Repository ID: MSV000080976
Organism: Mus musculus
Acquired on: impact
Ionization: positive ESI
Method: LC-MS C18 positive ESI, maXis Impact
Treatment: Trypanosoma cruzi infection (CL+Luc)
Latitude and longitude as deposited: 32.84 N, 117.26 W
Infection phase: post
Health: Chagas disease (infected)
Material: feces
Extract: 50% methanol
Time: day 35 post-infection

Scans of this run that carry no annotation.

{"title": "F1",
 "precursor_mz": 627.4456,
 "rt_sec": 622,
 "masses": [447.2964, 621.4221, 624.4252, 563.3800, 389.2529, 505.3370, 624.0901, 438.2917, 409.2693, 624.7591, 117.0955, 175.1366, 622.4236, 467.3110, 380.2479, 467.8146, 496.3328, 313.2023, 331.2133, 448.2995, 625.0938, 351.2281, 564.3824, 371.2447, 438.7929, 409.7723, 496.8349, 186.1289],
 "heights": [100, 90, 84, 81, 80, 78, 74, 62, 58, 53, 48, 40, 37, 36, 35, 34, 32, 29, 29, 26, 25, 24, 24, 24, 24, 24, 23, 22]}

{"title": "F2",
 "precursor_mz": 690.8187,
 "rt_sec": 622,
 "masses": [687.8008, 687.4672, 688.1333, 688.4684, 688.7181, 117.0952, 688.9670, 447.2943, 175.1366, 389.2546, 679.4625, 505.3359, 621.4188, 689.2209, 563.3781, 475.3073, 417.2661, 233.1786, 637.4172, 446.2896, 463.2890, 405.2503, 504.3289, 99.0854, 115.0804, 467.3113, 380.2499, 688.8044],
 "heights": [100, 67, 60, 51, 41, 32, 28, 26, 25, 24, 22, 22, 21, 20, 20, 18, 15, 15, 14, 14, 14, 14, 13, 13, 12, 12, 11, 11]}

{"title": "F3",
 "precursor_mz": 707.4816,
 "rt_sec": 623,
 "masses": [707.4820, 447.2958, 117.0951, 679.4626, 505.3376, 439.2827, 621.4190, 468.3033, 497.3252, 563.3765, 389.2521, 438.2904, 526.3434, 410.2624, 409.2704, 681.4440, 175.1365, 467.3127, 391.2334, 468.8066, 555.3646, 99.0846, 449.2754, 565.3571, 157.1257, 496.3301, 381.2404, 380.2482],
 "heights": [100, 10, 9, 7, 7, 7, 7, 7, 7, 6, 6, 6, 5, 5, 5, 5, 5, 4, 4, 4, 4, 4, 4, 4, 4, 4, 4, 3]}

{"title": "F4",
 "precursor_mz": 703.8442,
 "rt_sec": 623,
 "masses": [702.1382, 701.8037, 701.4702, 117.0954, 447.2936, 175.1373, 439.2820, 563.3768, 505.3365, 389.2548, 679.4620, 621.4205, 468.3023, 681.4403, 438.2898, 233.1789, 409.2699, 410.2600, 526.3444, 497.3247, 157.1264, 391.2336, 99.0845, 623.3974, 677.7957, 380.2479, 565.3589, 449.2765],
 "heights": [100, 98, 86, 64, 52, 52, 50, 48, 45, 45, 44, 40, 40, 38, 38, 37, 35, 35, 35, 33, 31, 30, 29, 29, 28, 28, 24, 24]}

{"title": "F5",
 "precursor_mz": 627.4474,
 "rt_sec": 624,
 "masses": [447.2958, 389.2548, 621.4215, 505.3392, 563.3807, 467.3139, 117.0955, 438.2935, 409.2712, 624.4288, 380.2499, 496.3346, 175.1366, 331.2133, 622.4265, 438.7953, 313.2022, 624.0948, 371.2435, 467.8143, 448.2996, 525.3560, 409.7725, 564.3843, 506.3403, 624.7626, 380.7518, 157.1098],
 "heights": [100, 96, 96, 93, 91, 64, 57, 57, 56, 46, 44, 42, 39, 38, 36, 34, 34, 31, 31, 30, 30, 27, 26, 26, 26, 24, 23, 23]}

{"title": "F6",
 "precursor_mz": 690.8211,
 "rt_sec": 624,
 "masses": [687.8022, 687.4665, 688.4718, 688.1369, 688.7210, 447.2961, 117.0954, 688.9696, 679.4645, 389.2536, 175.1374, 563.3774, 621.4246, 505.3376, 446.2887, 463.2907, 689.2198, 405.2505, 417.2668, 637.4177, 504.3313, 157.1263, 347.2076, 233.1788, 438.2920, 467.3138, 579.3754, 533.3533],
 "heights": [100, 74, 71, 64, 60, 59, 57, 46, 43, 42, 40, 39, 38, 38, 34, 31, 29, 27, 27, 27, 27, 24, 24, 23, 23, 22, 22, 21]}

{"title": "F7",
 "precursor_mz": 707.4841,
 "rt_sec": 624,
 "masses": [707.4837, 447.2965, 468.3036, 505.3385, 389.2549, 439.2823, 679.4637, 117.0952, 621.4210, 526.3453, 410.2632, 563.3765, 175.1380, 497.3243, 438.2911, 409.2708, 467.3128, 381.2437, 391.2334, 681.4444, 449.2766, 380.2480, 555.3669, 623.4031, 507.3188, 680.4695, 157.1270, 371.2441],
 "heights": [100, 11, 8, 7, 7, 7, 7, 7, 6, 6, 6, 6, 6, 5, 5, 5, 5, 4, 4, 4, 4, 4, 4, 4, 4, 3, 3, 3]}

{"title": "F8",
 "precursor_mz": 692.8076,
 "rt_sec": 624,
 "masses": [692.8086, 447.2953, 505.3386, 621.4225, 563.3799, 679.4630, 389.2545, 117.0955, 475.3105, 504.3316, 409.2723, 417.2681, 446.2885, 388.2481, 438.2924, 405.2491, 175.1369, 533.3503, 637.4178, 467.3139, 463.2922, 380.2497, 446.7935, 521.3334, 689.2224, 504.8324, 417.7700, 347.2088],
 "heights": [100, 9, 8, 7, 7, 7, 7, 7, 7, 6, 6, 6, 6, 5, 5, 5, 4, 4, 4, 4, 4, 4, 4, 3, 3, 3, 3, 3]}

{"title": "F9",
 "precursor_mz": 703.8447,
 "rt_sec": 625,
 "masses": [701.8042, 702.1401, 701.4713, 117.0957, 447.2962, 175.1376, 505.3385, 621.4218, 679.4632, 389.2560, 563.3800, 439.2824, 468.3040, 681.4429, 497.3250, 677.7985, 410.2634, 438.2905, 409.2704, 381.2414, 233.1798, 526.3489, 449.2766, 678.1323, 391.2357, 380.2495, 467.3113, 157.1257],
 "heights": [100, 89, 85, 58, 56, 56, 55, 51, 49, 48, 47, 44, 43, 42, 42, 40, 39, 33, 33, 31, 31, 31, 31, 30, 30, 29, 29, 27]}

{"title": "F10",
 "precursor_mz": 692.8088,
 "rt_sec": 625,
 "masses": [692.8098, 447.2961, 505.3378, 117.0958, 389.2563, 475.3121, 679.4657, 446.2910, 621.4231, 563.3807, 175.1374, 504.3340, 388.2481, 438.2935, 417.2695, 463.2907, 533.3514, 405.2517, 409.2710, 467.3126, 637.4185, 99.0855, 475.8124, 562.3735, 380.2516, 446.7924, 157.1270, 680.4672],
 "heights": [100, 10, 8, 8, 7, 7, 7, 7, 6, 6, 5, 5, 5, 5, 5, 5, 5, 5, 5, 4, 4, 4, 4, 4, 4, 3, 3, 3]}

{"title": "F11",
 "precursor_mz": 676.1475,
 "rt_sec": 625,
 "masses": [673.1276, 673.4607, 672.7941, 117.0956, 447.2956, 389.2562, 563.3803, 505.3381, 673.7955, 621.4233, 175.1378, 438.2913, 651.4337, 424.2777, 593.3898, 477.3086, 409.2712, 419.2673, 453.2994, 482.3185, 395.2544, 157.1265, 467.3109, 535.3499, 99.0850, 540.3586, 233.1793, 313.2024],
 "heights": [100, 75, 65, 38, 37, 31, 31, 30, 30, 27, 24, 23, 22, 22, 21, 21, 20, 18, 18, 17, 16, 16, 16, 16, 15, 15, 15, 14]}

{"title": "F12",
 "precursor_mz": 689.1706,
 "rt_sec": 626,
 "masses": [687.4676, 447.2971, 117.0954, 687.1306, 389.2555, 621.4212, 505.3387, 446.2909, 679.4651, 175.1380, 563.3793, 686.7988, 475.3098, 438.2925, 504.3315, 417.2686, 409.2719, 637.4178, 405.2502, 463.2911, 467.3155, 233.1792, 380.2508, 521.3332, 579.3766, 388.2489, 686.2063, 496.3354],
 "heights": [100, 92, 85, 83, 81, 81, 80, 75, 71, 71, 68, 65, 59, 57, 54, 51, 51, 50, 49, 47, 45, 44, 42, 42, 39, 39, 38, 37]}

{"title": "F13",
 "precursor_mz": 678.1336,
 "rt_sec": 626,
 "masses": [678.1348, 447.2990, 675.1976, 505.3388, 621.4255, 117.0952, 675.4504, 453.2990, 389.2548, 482.3214, 563.3808, 424.2776, 419.2657, 651.4340, 395.2551, 409.2745, 438.2917, 467.3133, 477.3084, 380.2507, 674.9483, 511.3406, 496.3352, 175.1377, 593.3898, 366.2351, 361.2254, 535.3503],
 "heights": [100, 10, 9, 8, 8, 8, 8, 8, 8, 8, 8, 7, 7, 7, 7, 7, 7, 6, 6, 6, 5, 5, 5, 5, 5, 5, 5, 4]}

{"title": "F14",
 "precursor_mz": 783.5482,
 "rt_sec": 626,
 "masses": [783.5458, 117.0958, 467.3141, 175.1374, 438.2925, 496.3343, 737.5078, 447.2968, 679.4644, 505.3376, 525.3560, 409.2729, 563.3809, 389.2548, 554.3794, 621.4225, 157.1271, 780.1920, 380.2511, 496.8373, 233.1796, 780.5282, 779.8593, 583.3978, 467.8177, 99.0845, 738.5111, 115.0795],
 "heights": [100, 25, 23, 22, 22, 21, 19, 17, 17, 17, 17, 16, 16, 14, 13, 13, 12, 12, 12, 11, 11, 10, 10, 10, 10, 9, 9, 8]}

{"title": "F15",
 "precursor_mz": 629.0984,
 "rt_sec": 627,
 "masses": [629.0993, 447.2962, 505.3381, 621.4216, 389.2538, 563.3787, 438.2921, 409.2719, 467.3126, 380.2515, 117.0956, 496.3340, 175.1379, 525.3542, 409.7728, 331.2128, 313.2025, 622.4251, 438.7950, 564.3826, 467.8133, 371.2446, 351.2291, 506.3411, 448.2994, 496.8362, 186.1275, 390.2581],
 "heights": [100, 9, 8, 8, 7, 7, 5, 5, 5, 4, 4, 4, 4, 3, 3, 3, 3, 3, 2, 2, 2, 2, 2, 2, 2, 2, 2, 2]}

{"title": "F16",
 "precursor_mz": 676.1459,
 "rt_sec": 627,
 "masses": [673.1251, 447.2955, 117.0957, 672.7913, 673.4603, 505.3390, 563.3785, 389.2543, 621.4205, 175.1368, 419.2642, 651.4329, 453.2992, 477.3070, 593.3894, 438.2909, 424.2759, 535.3478, 233.1786, 482.3182, 157.1264, 361.2247, 395.2552, 115.0799, 511.3404, 186.1289, 453.8011, 313.2018],
 "heights": [100, 75, 74, 71, 67, 66, 63, 61, 60, 59, 58, 56, 51, 49, 45, 45, 43, 43, 42, 40, 39, 35, 34, 31, 31, 30, 30, 28]}

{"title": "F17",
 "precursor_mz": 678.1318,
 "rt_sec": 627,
 "masses": [678.1325, 447.2952, 117.0957, 453.2985, 389.2537, 505.3385, 424.2764, 563.3791, 621.4223, 482.3193, 438.2906, 409.2701, 419.2635, 511.3404, 651.4318, 675.1973, 175.1373, 477.3057, 675.4496, 395.2552, 380.2498, 535.3474, 593.3866, 496.3339, 361.2230, 467.3115, 674.9446, 157.1274],
 "heights": [100, 9, 8, 8, 8, 8, 7, 7, 7, 7, 7, 6, 6, 6, 6, 5, 5, 5, 5, 5, 5, 4, 4, 4, 4, 4, 4, 4]}

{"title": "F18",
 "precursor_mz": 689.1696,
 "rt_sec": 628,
 "masses": [687.1314, 686.7954, 117.0956, 687.4641, 447.2965, 175.1380, 679.4610, 505.3375, 389.2548, 621.4210, 563.3798, 438.2934, 446.2888, 475.3113, 504.3316, 405.2496, 409.2712, 637.4163, 417.2672, 380.2500, 521.3316, 157.1266, 99.0854, 388.2485, 463.2885, 579.3738, 233.1799, 496.3345],
 "heights": [100, 87, 82, 74, 73, 64, 62, 62, 61, 51, 51, 49, 48, 45, 44, 43, 40, 39, 39, 38, 37, 37, 35, 34, 34, 33, 33, 32]}

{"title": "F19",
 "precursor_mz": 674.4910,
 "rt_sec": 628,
 "masses": [447.2964, 672.7913, 117.0954, 621.4226, 505.3384, 389.2541, 424.2771, 419.2663, 175.1373, 651.4337, 453.2969, 563.3784, 477.3063, 438.2935, 535.3489, 482.3193, 593.3897, 511.3406, 380.2489, 157.1263, 467.3123, 395.2554, 361.2246, 233.1789, 313.2031, 540.3618, 496.3330, 115.0796],
 "heights": [100, 91, 81, 73, 72, 69, 61, 61, 60, 58, 58, 57, 54, 52, 50, 49, 46, 45, 42, 42, 41, 41, 38, 36, 35, 34, 33, 32]}

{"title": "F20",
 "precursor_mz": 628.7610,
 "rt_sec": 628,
 "masses": [628.7617, 447.2932, 621.4186, 505.3353, 389.2523, 563.3771, 438.2900, 409.2690, 467.3108, 117.0944, 496.3315, 380.2480, 313.1999, 371.2424, 175.1372, 331.2112, 622.4202, 467.8130, 409.7704, 448.2979, 351.2275, 525.3525, 564.3785, 438.7910, 506.3380, 496.8330, 429.2838, 186.1277],
 "heights": [100, 10, 8, 8, 8, 7, 5, 4, 4, 4, 4, 4, 3, 3, 3, 3, 3, 2, 2, 2, 2, 2, 2, 2, 2, 2, 2, 2]}

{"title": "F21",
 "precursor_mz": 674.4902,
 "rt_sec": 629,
 "masses": [505.3335, 447.2935, 117.0945, 389.2514, 621.4177, 424.2739, 453.2956, 419.2625, 563.3747, 482.3156, 651.4295, 477.3037, 672.7883, 175.1361, 409.2690, 593.3858, 438.2903, 511.3374, 535.3445, 395.2538, 467.3108, 380.2489, 361.2209, 157.1260, 453.7978, 496.3294, 233.1790, 115.0791],
 "heights": [100, 100, 99, 91, 80, 78, 77, 76, 74, 69, 67, 67, 64, 62, 62, 62, 58, 55, 55, 54, 51, 51, 46, 39, 38, 38, 38, 38]}

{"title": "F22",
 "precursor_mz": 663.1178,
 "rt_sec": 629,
 "masses": [663.1183, 447.2934, 505.3341, 117.0940, 389.2514, 433.2790, 621.4188, 409.2690, 431.2813, 563.3763, 402.2620, 467.3101, 607.4013, 460.3007, 375.2373, 380.2489, 489.3212, 491.3207, 175.1357, 438.2910, 373.2421, 496.3313, 518.3441, 643.7731, 233.1767, 99.0854, 549.3578, 186.1282],
 "heights": [100, 7, 6, 6, 6, 6, 5, 5, 5, 5, 5, 4, 4, 4, 4, 4, 4, 4, 4, 4, 4, 3, 3, 3, 3, 3, 3, 3]}

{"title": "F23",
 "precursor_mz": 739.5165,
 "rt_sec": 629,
 "masses": [736.4961, 736.1624, 736.8311, 117.0947, 175.1371, 737.1647, 737.4995, 735.8243, 505.3358, 233.1766, 157.1257, 447.2946, 563.3768, 99.0845, 389.2516, 115.0794, 621.4170, 679.4594, 432.2735, 133.0905, 736.2438, 667.4230, 435.2567, 490.3113, 519.3345, 725.4694, 87.0483, 403.2531],
 "heights": [100, 67, 58, 31, 27, 25, 20, 18, 18, 17, 16, 15, 15, 15, 13, 13, 13, 12, 11, 11, 11, 10, 10, 10, 10, 9, 9, 9]}

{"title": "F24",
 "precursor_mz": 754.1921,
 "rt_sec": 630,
 "masses": [750.8372, 117.0950, 751.1711, 175.1358, 447.2939, 751.5024, 750.5021, 563.3768, 621.4171, 233.1780, 389.2517, 133.0896, 505.3353, 157.1262, 737.5010, 99.0848, 115.0787, 454.2856, 679.4600, 653.4089, 570.3685, 409.2675, 438.2880, 751.8426, 483.3060, 541.3477, 467.3125, 599.3922],
 "heights": [100, 100, 94, 69, 53, 50, 49, 46, 44, 43, 43, 43, 41, 41, 39, 38, 35, 34, 34, 33, 32, 32, 32, 31, 30, 29, 29, 26]}

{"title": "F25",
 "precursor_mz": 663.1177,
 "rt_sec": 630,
 "masses": [663.1176, 447.2928, 117.0948, 505.3360, 389.2530, 433.2768, 621.4156, 460.3033, 563.3740, 431.2792, 467.3109, 375.2354, 438.2887, 409.2682, 489.3214, 549.3594, 175.1352, 607.4023, 491.3174, 402.2582, 380.2478, 496.3274, 373.2389, 313.1996, 518.3443, 547.3644, 99.0848],
 "heights": [100, 7, 7, 6, 6, 6, 6, 5, 5, 5, 5, 5, 5, 4, 4, 4, 4, 4, 4, 4, 4, 3, 3, 3, 3, 3, 3]}

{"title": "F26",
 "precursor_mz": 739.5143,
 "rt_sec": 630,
 "masses": [736.4951, 736.1585, 736.8290, 117.0946, 175.1358, 737.4983, 735.8185, 133.0892, 447.2906, 157.1261, 737.1649, 563.3769, 679.4589, 621.4172, 505.3335, 99.0838, 725.4648, 389.2521, 461.2914, 490.3115, 233.1774, 432.2738, 736.2451, 403.2503, 609.3813, 409.2690, 735.9919, 87.0477],
 "heights": [100, 66, 53, 46, 36, 35, 27, 25, 25, 23, 22, 21, 20, 20, 18, 17, 17, 16, 16, 16, 16, 15, 14, 13, 13, 13, 12, 12]}

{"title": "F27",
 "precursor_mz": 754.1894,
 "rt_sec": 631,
 "masses": [750.8351, 117.0945, 751.1689, 175.1360, 750.4990, 505.3351, 737.5017, 233.1778, 679.4572, 447.2954, 389.2519, 563.3748, 512.3263, 157.1252, 751.5041, 621.4186, 483.3082, 711.4493, 438.2881, 425.2651, 454.2833, 409.2688, 133.0891, 99.0834, 115.0789, 87.0480, 186.1267, 363.2015],
 "heights": [100, 99, 92, 91, 64, 61, 59, 57, 57, 56, 53, 51, 50, 50, 50, 49, 45, 45, 43, 42, 40, 39, 38, 38, 36, 34, 34, 32]}

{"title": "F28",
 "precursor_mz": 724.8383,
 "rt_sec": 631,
 "masses": [721.8199, 721.4843, 722.1550, 722.4849, 117.0947, 175.1362, 447.2929, 157.1256, 679.4593, 721.1489, 722.8223, 497.3200, 99.0841, 389.2497, 563.3727, 505.3282, 468.3001, 621.4163, 233.1772, 706.8093, 87.0483, 133.0897, 439.2799, 391.2296, 707.1424, 115.0778, 449.2730, 507.3143],
 "heights": [100, 73, 69, 38, 24, 22, 13, 13, 12, 12, 11, 11, 10, 10, 10, 10, 10, 10, 10, 9, 9, 8, 8, 8, 8, 8, 7, 7]}

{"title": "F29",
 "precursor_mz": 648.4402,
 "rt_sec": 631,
 "masses": [648.4421, 447.2945, 505.3333, 389.2504, 621.4181, 438.2890, 563.3768, 409.2692, 380.2469, 628.7603, 467.3061, 117.0946, 175.1358, 496.3306, 525.3496, 371.2410, 629.0921, 438.7880, 409.7726, 313.2013, 622.4185, 186.1288, 496.8303, 331.2094, 448.2943, 564.3791, 467.8137, 351.2278],
 "heights": [100, 12, 11, 10, 10, 9, 8, 8, 7, 7, 6, 6, 6, 5, 5, 4, 4, 4, 4, 4, 4, 4, 3, 3, 3, 3, 3, 3]}

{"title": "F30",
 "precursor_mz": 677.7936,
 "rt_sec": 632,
 "masses": [677.7930, 447.2923, 505.3347, 389.2525, 621.4166, 563.3765, 117.0947, 482.3147, 175.1367, 419.2607, 477.3015, 467.3090, 438.2879, 453.2953, 424.2732, 395.2526, 651.4285, 593.3862, 409.2670, 535.3433, 511.3354, 540.3582, 496.3297, 313.2023, 99.0846, 380.2465, 361.2209, 675.4474],
 "heights": [100, 6, 5, 5, 5, 5, 4, 4, 4, 4, 4, 4, 4, 4, 3, 3, 3, 3, 3, 3, 3, 3, 3, 3, 2, 2, 2, 2]}

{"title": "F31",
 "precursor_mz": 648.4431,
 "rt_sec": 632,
 "masses": [648.4427, 447.2935, 389.2512, 621.4189, 563.3763, 438.2895, 505.3340, 467.3102, 409.2687, 380.2483, 496.3313, 117.0945, 175.1352, 371.2421, 525.3519, 628.7635, 467.8112, 313.2006, 438.7901, 409.7710, 351.2280, 186.1274, 622.4202, 448.2948, 496.8308, 629.0968, 157.1064, 506.3370],
 "heights": [100, 11, 9, 9, 9, 9, 8, 8, 7, 6, 6, 6, 5, 4, 4, 4, 4, 3, 3, 3, 3, 3, 3, 3, 3, 3, 3, 3]}

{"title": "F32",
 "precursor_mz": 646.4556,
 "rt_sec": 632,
 "masses": [643.7708, 643.4360, 644.1058, 447.2924, 621.4189, 505.3340, 389.2516, 644.4410, 563.3741, 438.2879, 117.0945, 467.3104, 409.2666, 380.2473, 496.3313, 175.1366, 331.2104, 525.3502, 525.8535, 438.7902, 313.2001, 157.1254, 409.7717, 644.7750, 186.1277, 622.4205, 233.1790, 564.3789],
 "heights": [100, 95, 60, 39, 32, 31, 30, 29, 27, 22, 20, 20, 20, 18, 16, 15, 12, 11, 11, 11, 10, 10, 10, 10, 10, 10, 10, 10]}

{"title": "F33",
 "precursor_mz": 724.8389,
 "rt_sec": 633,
 "masses": [721.8215, 721.4848, 722.1542, 117.0949, 722.4851, 175.1363, 447.2925, 679.4585, 505.3334, 621.4171, 439.2783, 563.3772, 389.2518, 497.3228, 721.1466, 233.1777, 157.1258, 681.4425, 409.2667, 526.3423, 115.0794, 410.2622, 565.3560, 99.0837, 467.3097, 468.3007, 449.2741, 438.2889],
 "heights": [100, 85, 62, 40, 34, 32, 31, 26, 25, 24, 24, 22, 21, 21, 21, 20, 19, 19, 18, 18, 18, 18, 17, 17, 17, 16, 16, 16]}

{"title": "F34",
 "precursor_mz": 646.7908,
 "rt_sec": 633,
 "masses": [643.7733, 447.2944, 643.4384, 505.3352, 644.1078, 563.3769, 621.4182, 389.2530, 438.2906, 409.2697, 467.3110, 644.4406, 117.0947, 496.3309, 380.2490, 175.1360, 564.3814, 448.2980, 496.8340, 331.2120, 467.8115, 622.4212, 409.7704, 233.1777, 371.2437, 506.3403, 313.2004, 525.3533],
 "heights": [100, 77, 71, 63, 61, 55, 53, 53, 45, 39, 35, 34, 34, 31, 28, 27, 21, 21, 21, 20, 19, 18, 18, 18, 18, 17, 17, 17]}

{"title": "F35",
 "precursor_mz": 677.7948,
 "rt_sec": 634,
 "masses": [677.7947, 447.2954, 117.0948, 505.3344, 389.2526, 621.4156, 651.4290, 453.2950, 438.2903, 419.2630, 563.3757, 482.3153, 424.2730, 409.2686, 467.3101, 496.3314, 535.3441, 477.3034, 380.2494, 395.2536, 175.1365, 593.3877, 361.2233, 511.3354, 540.3571, 433.2799, 665.4416, 157.1249],
 "heights": [100, 7, 6, 6, 6, 5, 5, 5, 5, 5, 5, 4, 4, 4, 3, 3, 3, 3, 3, 3, 3, 3, 3, 3, 3, 3, 3, 3]}

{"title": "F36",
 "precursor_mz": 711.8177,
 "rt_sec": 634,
 "masses": [711.8175, 117.0949, 447.2927, 505.3362, 621.4175, 679.4600, 446.2881, 475.3100, 563.3774, 504.3274, 695.4559, 417.2666, 389.2526, 175.1364, 637.4125, 709.4756, 467.3098, 438.2907, 388.2451, 380.2477, 533.3495, 99.0846, 692.4695, 405.2472, 115.0790, 157.1257, 562.3701, 313.2021],
 "heights": [100, 6, 6, 5, 5, 5, 4, 4, 4, 4, 4, 4, 4, 4, 4, 3, 3, 3, 3, 3, 3, 3, 3, 3, 3, 3, 3, 3]}

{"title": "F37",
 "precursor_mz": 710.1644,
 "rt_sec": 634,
 "masses": [707.1458, 706.8117, 707.4797, 707.8162, 117.0946, 447.2939, 505.3349, 175.1360, 389.2528, 679.4609, 621.4174, 563.3767, 446.2878, 409.2687, 695.4562, 157.1259, 233.1784, 417.2653, 504.3266, 475.3076, 463.2879, 637.4156, 405.2466, 467.3119, 438.2888, 533.3503, 115.0791, 579.3666],
 "heights": [100, 67, 66, 31, 30, 26, 24, 23, 21, 20, 20, 18, 17, 15, 15, 15, 15, 15, 14, 14, 14, 14, 13, 12, 12, 12, 11, 11]}

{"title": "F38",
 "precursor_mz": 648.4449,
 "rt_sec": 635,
 "masses": [648.4452, 447.2956, 505.3374, 621.4208, 563.3780, 389.2539, 467.3120, 409.2698, 438.2907, 117.0954, 380.2489, 496.3332, 525.3546, 313.2022, 175.1366, 438.7919, 467.8120, 351.2296, 409.7712, 371.2437, 496.8335, 331.2120, 622.4243, 380.7515, 506.3386, 564.3809, 448.2979, 186.1286],
 "heights": [100, 11, 9, 9, 8, 8, 8, 7, 7, 6, 6, 5, 4, 3, 3, 3, 3, 3, 3, 3, 3, 3, 3, 3, 3, 3, 3, 2]}

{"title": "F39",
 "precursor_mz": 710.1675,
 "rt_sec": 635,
 "masses": [707.1477, 706.8118, 707.4793, 117.0952, 447.2953, 175.1371, 505.3361, 707.8156, 679.4612, 475.3099, 389.2538, 695.4593, 563.3797, 157.1251, 621.4193, 438.2915, 504.3297, 637.4161, 417.2699, 233.1776, 463.2899, 521.3302, 409.2699, 496.3336, 467.3101, 186.1275, 446.2862, 533.3479],
 "heights": [100, 73, 65, 52, 43, 36, 33, 33, 32, 30, 30, 29, 27, 27, 27, 25, 24, 23, 23, 22, 22, 21, 19, 18, 18, 17, 17, 17]}

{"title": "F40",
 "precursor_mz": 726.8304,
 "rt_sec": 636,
 "masses": [726.8292, 447.2953, 117.0950, 468.3008, 389.2534, 497.3213, 563.3762, 439.2824, 679.4636, 505.3357, 526.3435, 621.4187, 410.2626, 725.2428, 409.2693, 99.0849, 175.1368, 681.4451, 555.3664, 467.3112, 438.2905, 439.7827, 623.4008, 496.3310, 157.1253, 381.2402, 391.2337, 449.2743],
 "heights": [100, 8, 7, 7, 7, 6, 6, 6, 6, 6, 6, 5, 5, 5, 5, 5, 5, 5, 4, 4, 4, 4, 4, 4, 4, 4, 4, 4]}

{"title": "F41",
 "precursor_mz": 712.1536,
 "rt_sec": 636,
 "masses": [712.1541, 447.2952, 505.3353, 117.0951, 563.3784, 621.4210, 389.2523, 679.4618, 446.2880, 475.3097, 504.3303, 175.1360, 438.2909, 417.2676, 695.4587, 388.2479, 409.2711, 533.3519, 463.2871, 467.3116, 405.2470, 562.3721, 157.1251, 710.4815, 579.3707, 637.4155, 475.8113, 496.3341],
 "heights": [100, 8, 8, 8, 7, 7, 7, 7, 7, 7, 6, 6, 6, 5, 5, 5, 5, 5, 5, 5, 4, 4, 4, 4, 4, 4, 4, 4]}

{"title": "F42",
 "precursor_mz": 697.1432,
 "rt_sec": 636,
 "masses": [697.1435, 447.2941, 117.0959, 677.4618, 563.3773, 453.2950, 395.2545, 621.4186, 389.2550, 438.2902, 679.4601, 677.7949, 505.3370, 511.3381, 409.2703, 467.3100, 424.2750, 482.3170, 651.4310, 175.1368, 380.2477, 419.2673, 593.3874, 535.3461, 361.2236, 477.3048, 233.1777, 438.7935],
 "heights": [100, 6, 6, 6, 6, 5, 5, 5, 5, 5, 5, 5, 5, 5, 5, 5, 5, 5, 5, 4, 4, 4, 4, 4, 3, 3, 3, 3]}

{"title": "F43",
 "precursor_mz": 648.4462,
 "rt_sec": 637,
 "masses": [648.4464, 447.2963, 505.3376, 563.3787, 621.4221, 389.2538, 409.2708, 438.2916, 467.3132, 496.3336, 117.0954, 380.2499, 175.1370, 525.3558, 467.8153, 313.2036, 438.7939, 371.2433, 331.2128, 351.2304, 622.4247, 448.3000, 506.3419, 409.7731, 496.8358, 186.1282, 564.3823, 645.6812],
 "heights": [100, 11, 9, 9, 8, 8, 7, 7, 6, 5, 5, 5, 4, 4, 3, 3, 3, 3, 3, 3, 3, 3, 3, 3, 2, 2, 2, 2]}

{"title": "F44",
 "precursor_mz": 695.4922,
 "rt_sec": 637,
 "masses": [692.4750, 692.1400, 692.8079, 693.1425, 117.0951, 447.2961, 175.1378, 563.3768, 693.4747, 621.4208, 679.4622, 419.2644, 438.2927, 389.2559, 505.3371, 651.4320, 453.2962, 535.3481, 424.2751, 477.3042, 395.2553, 593.3875, 409.2711, 157.1265, 482.3211, 380.2513, 511.3408, 233.1797],
 "heights": [100, 63, 61, 34, 21, 18, 18, 17, 17, 16, 16, 14, 14, 14, 14, 14, 14, 12, 12, 12, 11, 11, 11, 11, 11, 11, 10, 10]}

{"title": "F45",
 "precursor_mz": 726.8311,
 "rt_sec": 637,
 "masses": [726.8315, 447.2961, 117.0956, 505.3367, 389.2560, 679.4611, 439.2838, 563.3782, 438.2898, 468.3026, 497.3239, 621.4218, 526.3458, 175.1376, 467.3127, 380.2478, 410.2628, 681.4449, 391.2353, 409.2712, 725.2439, 381.2397, 99.0851, 555.3651, 584.3874, 496.3360, 449.2769, 623.4021],
 "heights": [100, 8, 8, 7, 7, 7, 7, 7, 7, 7, 6, 6, 6, 5, 5, 5, 5, 5, 5, 4, 4, 4, 4, 4, 4, 4, 4, 4]}

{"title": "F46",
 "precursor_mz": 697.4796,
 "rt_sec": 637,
 "masses": [697.4801, 447.2952, 117.0951, 679.4629, 389.2537, 505.3382, 424.2748, 621.4236, 482.3162, 419.2637, 453.2967, 651.4313, 511.3411, 175.1367, 438.2931, 677.4613, 395.2524, 477.3061, 563.3807, 409.2717, 467.3121, 380.2492, 677.7971, 313.2031, 361.2243, 496.3330, 540.3615, 535.3468],
 "heights": [100, 10, 9, 8, 8, 8, 7, 7, 7, 7, 7, 7, 7, 7, 7, 7, 6, 6, 6, 6, 6, 5, 5, 5, 5, 5, 4, 4]}

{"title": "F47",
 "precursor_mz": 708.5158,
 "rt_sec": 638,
 "masses": [706.8132, 447.2964, 117.0951, 706.4755, 505.3378, 679.4622, 175.1374, 621.4211, 563.3801, 389.2544, 417.2683, 475.3118, 695.4598, 409.2701, 504.3338, 446.2894, 706.1439, 388.2478, 438.2922, 405.2494, 467.3148, 637.4145, 157.1267, 233.1783, 521.3337, 380.2495, 533.3518, 496.3347],
 "heights": [100, 86, 84, 80, 77, 74, 73, 71, 68, 68, 62, 60, 59, 58, 57, 56, 52, 49, 47, 46, 45, 45, 44, 42, 42, 40, 40, 40]}

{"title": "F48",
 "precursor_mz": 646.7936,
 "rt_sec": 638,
 "masses": [447.2961, 505.3376, 621.4207, 563.3793, 389.2540, 438.2910, 409.2707, 467.3116, 117.0954, 380.2501, 496.3323, 175.1367, 438.7922, 622.4254, 448.2998, 467.8150, 564.3843, 331.2126, 371.2447, 506.3410, 313.2028, 525.3552, 351.2295, 186.1277, 554.3749, 409.7723, 496.8340, 233.1787],
 "heights": [100, 91, 81, 80, 76, 58, 57, 47, 47, 37, 36, 33, 29, 27, 27, 26, 26, 26, 25, 24, 24, 24, 23, 23, 23, 23, 23, 23]}

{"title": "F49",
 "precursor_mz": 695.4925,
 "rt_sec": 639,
 "masses": [692.4733, 692.1382, 692.8068, 447.2955, 117.0949, 175.1361, 505.3376, 679.4615, 621.4199, 563.3792, 651.4325, 467.3131, 419.2654, 477.3058, 453.2961, 389.2554, 693.1398, 511.3386, 535.3466, 157.1265, 438.2914, 482.3179, 424.2754, 361.2235, 593.3881, 395.2554, 693.4711, 233.1790],
 "heights": [100, 56, 54, 42, 41, 39, 37, 35, 32, 32, 32, 31, 30, 28, 28, 27, 27, 26, 25, 24, 23, 22, 22, 21, 21, 19, 19, 18]}

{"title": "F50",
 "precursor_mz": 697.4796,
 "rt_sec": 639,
 "masses": [697.4794, 447.2955, 679.4628, 621.4208, 424.2763, 453.2987, 117.0950, 438.2914, 482.3185, 389.2516, 505.3369, 651.4331, 175.1368, 563.3793, 419.2653, 409.2697, 511.3371, 467.3118, 395.2552, 477.3066, 535.3466, 593.3910, 361.2240, 380.2509, 366.2338, 351.2309, 157.1265, 540.3589],
 "heights": [100, 8, 8, 8, 7, 7, 7, 7, 7, 7, 6, 6, 6, 6, 6, 6, 5, 5, 5, 5, 4, 4, 4, 4, 4, 4, 4, 4]}

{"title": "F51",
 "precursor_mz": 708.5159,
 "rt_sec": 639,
 "masses": [447.2959, 117.0948, 706.8153, 505.3372, 706.4787, 679.4648, 621.4189, 175.1374, 446.2886, 475.3099, 563.3784, 409.2708, 389.2543, 695.4562, 504.3317, 417.2679, 706.1412, 438.2906, 467.3126, 388.2476, 533.3525, 463.2921, 405.2492, 637.4164, 579.3759, 233.1788, 380.2494, 496.3340],
 "heights": [100, 93, 92, 89, 85, 81, 81, 76, 75, 72, 69, 68, 64, 62, 60, 60, 59, 58, 55, 53, 51, 49, 49, 47, 46, 45, 41, 41]}
